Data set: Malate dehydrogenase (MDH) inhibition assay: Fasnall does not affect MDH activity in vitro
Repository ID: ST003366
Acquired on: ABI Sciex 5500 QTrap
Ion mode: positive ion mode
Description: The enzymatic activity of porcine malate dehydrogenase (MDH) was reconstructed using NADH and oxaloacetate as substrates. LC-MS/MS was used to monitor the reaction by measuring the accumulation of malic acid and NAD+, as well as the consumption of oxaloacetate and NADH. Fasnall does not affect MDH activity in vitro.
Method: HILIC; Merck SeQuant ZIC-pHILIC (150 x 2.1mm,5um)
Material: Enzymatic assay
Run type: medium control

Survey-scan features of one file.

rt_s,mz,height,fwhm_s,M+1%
222,86.096,3.7e3,17,-
257,456.800,1.4e4,18,-
264,86.096,7.3e6,12,-
265,69.070,6.9e6,12,-
370,122.027,3.7e5,50,-
384,90.055,1.0e6,9,-
417,76.039,6.2e5,10,-
437,122.027,3.4e5,54,-
547,122.027,2.5e5,10,-
627,60.080,3.6e6,18,-
